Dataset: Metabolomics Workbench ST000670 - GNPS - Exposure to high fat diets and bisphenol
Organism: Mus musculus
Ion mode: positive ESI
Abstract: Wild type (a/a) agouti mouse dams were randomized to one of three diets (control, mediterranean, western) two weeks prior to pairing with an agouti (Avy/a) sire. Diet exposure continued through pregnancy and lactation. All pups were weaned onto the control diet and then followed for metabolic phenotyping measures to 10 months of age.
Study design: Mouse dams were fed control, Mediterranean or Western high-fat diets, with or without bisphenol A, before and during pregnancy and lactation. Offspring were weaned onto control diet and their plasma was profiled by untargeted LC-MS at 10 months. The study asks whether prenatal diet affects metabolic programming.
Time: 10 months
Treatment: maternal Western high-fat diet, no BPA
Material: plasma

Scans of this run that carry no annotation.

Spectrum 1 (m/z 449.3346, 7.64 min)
strong (>30%): 59.0625 149.0222 391.2803 436.3353
medium (5-30%): 167.0337 436.3636 449.3312
weak (<5%): 279.1653

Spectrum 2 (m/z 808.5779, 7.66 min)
strong (>30%): 802.6319 808.5863
medium (5-30%): 184.0732 622.6163 640.6242 749.5139
weak (<5%): 625.5189 759.5256 790.6589 802.5641

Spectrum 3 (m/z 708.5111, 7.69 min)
strong (>30%): 663.4531 708.5109
medium (5-30%): 495.2649 551.3271 607.3902 665.4573

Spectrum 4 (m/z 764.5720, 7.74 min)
strong (>30%): 184.0727 758.5673
medium (5-30%): 579.5338 748.6205

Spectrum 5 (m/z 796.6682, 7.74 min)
strong (>30%): 184.0721 616.6007 627.5668 758.5666 764.6022 768.5871 778.6512
medium (5-30%): 250.2512 598.5864 737.5430

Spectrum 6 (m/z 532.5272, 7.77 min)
strong (>30%): 143.0151 151.0955 329.2140 515.4096 532.5268
medium (5-30%): 89.0603 149.0227 333.2978 391.2791 429.3740

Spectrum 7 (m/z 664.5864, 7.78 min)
strong (>30%): 264.2675 496.2682 552.3311 562.5543 608.3934 664.5806
medium (5-30%): 292.2973 495.2623 532.5369 580.5340

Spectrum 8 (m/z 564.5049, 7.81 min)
strong (>30%): 383.3288 519.4776
medium (5-30%): 529.4583 547.3824 547.4769
weak (<5%): 165.1245 361.1818 547.4595

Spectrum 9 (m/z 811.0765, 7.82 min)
strong (>30%): 184.0725 626.5814 665.5856 750.5699 806.6021
medium (5-30%): 627.5853 668.5979 751.5744 752.5676
weak (<5%): 666.5894

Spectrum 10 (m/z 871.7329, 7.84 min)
strong (>30%): 184.0726 813.6819 848.6485
medium (5-30%): 790.6285 871.7336

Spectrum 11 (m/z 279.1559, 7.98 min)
strong (>30%): 98.9759 149.0220 177.0422 195.0179 219.0552
medium (5-30%): 116.9858 177.0049 195.0535 201.0461 237.0626

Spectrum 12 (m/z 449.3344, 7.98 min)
strong (>30%): 59.0616 149.0227 436.3388
medium (5-30%): 59.0903 279.0943 391.2865 449.3375
weak (<5%): 195.0214

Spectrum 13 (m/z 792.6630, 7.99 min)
strong (>30%): 641.5856 782.6006
medium (5-30%): 184.0724 264.2683

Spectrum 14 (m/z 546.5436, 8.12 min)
strong (>30%): 151.0958 383.3265 429.3684 546.5450
medium (5-30%): 165.0909 347.3123 429.2415 429.3211
weak (<5%): 89.0597 205.1156

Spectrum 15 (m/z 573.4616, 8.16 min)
strong (>30%): 413.2669
medium (5-30%): 59.0627 301.1377 488.5011 573.4673
weak (<5%): 289.2734

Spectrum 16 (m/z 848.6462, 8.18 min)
strong (>30%): 842.6583 848.6503
medium (5-30%): 184.0722
weak (<5%): 669.6565 780.6741 789.5685 790.6265 831.7134

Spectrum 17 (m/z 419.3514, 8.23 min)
strong (>30%): 107.0494 149.0215 149.0597 167.0701 419.3575
medium (5-30%): 57.0736 71.0888 85.1064 275.1668

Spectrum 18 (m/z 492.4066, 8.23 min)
strong (>30%): 102.1270 149.0584 419.3493 475.4117 478.3956
medium (5-30%): 107.0510 163.1107 167.0684 419.2299 492.4018

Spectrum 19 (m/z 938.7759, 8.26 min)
strong (>30%): 391.2826 548.5024 664.5986 938.7712
medium (5-30%): 149.0232 419.3506 475.4153 569.4323 629.5465 664.4536

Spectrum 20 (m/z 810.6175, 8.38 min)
strong (>30%): 810.6057
medium (5-30%): 184.0728 669.6173 808.5876
weak (<5%): 337.2738 361.2729 448.3566 474.3690 751.5233 786.5999

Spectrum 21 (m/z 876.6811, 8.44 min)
strong (>30%): 834.6786 876.6832
medium (5-30%): 184.0725

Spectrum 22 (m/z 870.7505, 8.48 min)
strong (>30%): 632.6331 671.6291 794.6844 812.6207
medium (5-30%): 184.0724 264.2670 614.6229 783.5738

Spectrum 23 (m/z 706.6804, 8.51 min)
strong (>30%): 670.6108 706.6821
medium (5-30%): 59.0621

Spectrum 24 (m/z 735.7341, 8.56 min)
strong (>30%): 579.5340
medium (5-30%): 88.1130 630.6176 663.4512 694.5347 735.7304
weak (<5%): 607.3914

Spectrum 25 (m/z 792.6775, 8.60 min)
strong (>30%): 763.6169 792.6691
medium (5-30%): 88.1121 184.0721 493.3864 603.5320

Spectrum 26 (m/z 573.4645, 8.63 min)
strong (>30%): 413.2649 475.4124
medium (5-30%): 59.0630 149.0578 301.1451 419.3492 548.4951 548.5202 573.4650
weak (<5%): 205.1242

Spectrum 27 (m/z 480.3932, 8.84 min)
strong (>30%): 88.1122 89.1156 480.3944
weak (<5%): 445.3705

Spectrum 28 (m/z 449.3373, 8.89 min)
strong (>30%): 59.0620 413.2645 449.3388
medium (5-30%): 301.1418
weak (<5%): 391.2816

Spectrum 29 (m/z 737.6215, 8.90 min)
strong (>30%): 88.1126 492.4014 737.6160
medium (5-30%): 363.1714 383.3675 450.2864 579.5352 632.6318 650.6429 702.5743

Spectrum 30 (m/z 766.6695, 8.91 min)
strong (>30%): 632.6296 737.6049 737.7482 766.6628
medium (5-30%): 579.5272 702.5656 706.4986 737.4471 737.5728 737.6508

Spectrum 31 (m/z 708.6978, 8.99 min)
strong (>30%): 632.6320 708.6963
medium (5-30%): 59.0619 264.2679 650.6409
weak (<5%): 252.2664 282.2774 602.6212 614.6212 663.4485

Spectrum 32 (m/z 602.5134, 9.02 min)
strong (>30%): 88.1123 529.4602 602.5151
medium (5-30%): 212.1172 235.1726 487.4519 529.3712
weak (<5%): 413.2734

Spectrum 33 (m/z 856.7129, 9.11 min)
strong (>30%): 846.6908 856.7138
medium (5-30%): 184.0728
weak (<5%): 759.5665 761.5092 773.5372 791.5485

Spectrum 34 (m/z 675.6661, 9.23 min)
strong (>30%): 360.3513 640.6257
medium (5-30%): 675.6641
weak (<5%): 658.6385

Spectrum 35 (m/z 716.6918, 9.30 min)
strong (>30%): 59.0622 703.6950 716.6901

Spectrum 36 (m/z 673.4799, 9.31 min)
strong (>30%): 641.6309
medium (5-30%): 360.3509 361.3549 638.6145 643.6335

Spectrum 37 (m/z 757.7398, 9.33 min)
strong (>30%): 696.5942 697.5899 745.7264 757.7416
medium (5-30%): 100.1126 184.0729 355.2526 356.2531 373.2628 745.6293

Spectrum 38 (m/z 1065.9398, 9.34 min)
strong (>30%): 391.2839 640.6271
medium (5-30%): 149.0229 279.1590 675.6633 757.6087 1065.9363
weak (<5%): 697.5882

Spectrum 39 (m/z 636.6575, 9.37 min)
strong (>30%): 636.6629
medium (5-30%): 268.2990 368.3889 618.6522
weak (<5%): 286.3102 562.5970 601.5159 619.6385

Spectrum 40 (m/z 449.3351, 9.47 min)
strong (>30%): 59.0620 391.2836 413.2651 436.3409 449.3404
medium (5-30%): 149.0220 167.0343 436.2441
weak (<5%): 419.3141

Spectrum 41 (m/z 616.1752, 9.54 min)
strong (>30%): 369.3517 616.1730
medium (5-30%): 324.3239 369.2453 557.1684
weak (<5%): 147.1258 175.1471 219.2102 245.2287 352.2052

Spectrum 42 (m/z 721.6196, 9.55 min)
strong (>30%): 439.3786 467.4088 495.4368 579.5334 712.5699 712.6423 721.6190
medium (5-30%): 411.3494 551.4989 580.5429

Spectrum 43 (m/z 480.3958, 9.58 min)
strong (>30%): 88.1124 89.1167 480.3945
medium (5-30%): 445.3603 463.3685

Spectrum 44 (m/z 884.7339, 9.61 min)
strong (>30%): 884.7306
medium (5-30%): 573.4843 575.5022 625.5168 853.6847 867.7055
weak (<5%): 184.0717 563.4664 601.5131 783.5663

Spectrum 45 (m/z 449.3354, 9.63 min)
strong (>30%): 59.0615 149.0228 449.3383
medium (5-30%): 167.0329 391.2839

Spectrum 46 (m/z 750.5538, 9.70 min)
strong (>30%): 750.5554
medium (5-30%): 88.1124 527.4451
weak (<5%): 435.3234 471.3783 617.1768 677.5426 715.5974 733.6054 733.7366

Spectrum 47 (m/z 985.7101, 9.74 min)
strong (>30%): 963.7230 985.7098
medium (5-30%): 655.4909 921.6974 980.7533
weak (<5%): 291.2311

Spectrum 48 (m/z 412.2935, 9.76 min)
strong (>30%): 383.3296
medium (5-30%): 395.2652 412.2881

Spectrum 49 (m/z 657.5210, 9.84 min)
strong (>30%): 657.5225
medium (5-30%): 289.1733 369.3505 635.5425
weak (<5%): 356.0876 591.5579 622.4192 635.1954 635.4525 635.5160

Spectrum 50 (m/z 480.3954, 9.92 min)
strong (>30%): 88.1131 478.3879
medium (5-30%): 89.1153 478.3319 480.3910

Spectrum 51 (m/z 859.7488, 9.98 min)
strong (>30%): 547.4700 573.4872 856.7359 859.7459
medium (5-30%): 59.0616 559.4713 561.4817 597.4864 599.5020 758.5659

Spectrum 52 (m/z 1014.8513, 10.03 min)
strong (>30%): 972.7927 1014.8423
medium (5-30%): 88.1122

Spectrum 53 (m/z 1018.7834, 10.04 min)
strong (>30%): 972.7969 1014.8429
medium (5-30%): 1018.7866

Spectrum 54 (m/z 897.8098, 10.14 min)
strong (>30%): 598.4911 599.5032 600.5055 601.5189 602.5214 880.7458
medium (5-30%): 575.5029 576.5063 597.4875 626.5214

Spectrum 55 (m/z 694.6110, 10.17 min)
strong (>30%): 579.5349 694.6103
medium (5-30%): 471.3830 677.5844
weak (<5%): 485.3939

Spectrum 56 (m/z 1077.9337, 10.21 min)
strong (>30%): 1077.9292
medium (5-30%): 184.0724 601.5168 623.5008 625.5168
weak (<5%): 339.2885 599.5001 795.6744 905.7529 922.7854

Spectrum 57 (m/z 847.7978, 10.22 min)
strong (>30%): 548.4744 549.4861 550.4888 573.4866 574.4891 575.5012 576.5039 602.5212
medium (5-30%): 547.4711 830.7286

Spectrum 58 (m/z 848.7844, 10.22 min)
strong (>30%): 549.4833 550.4915 551.4939 574.4910 575.4969 576.5063 577.5100
medium (5-30%): 548.4749 573.4871 602.5217

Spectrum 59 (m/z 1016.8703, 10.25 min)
strong (>30%): 972.7991 980.7535 980.8619 1016.8577
medium (5-30%): 88.1130 625.5112 651.5351 963.7300
weak (<5%): 575.5015 602.5256

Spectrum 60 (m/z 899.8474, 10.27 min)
strong (>30%): 599.4990 600.5023 601.5136 602.5168 882.7552
medium (5-30%): 263.2364 603.5356 604.5313 864.7475 896.9021
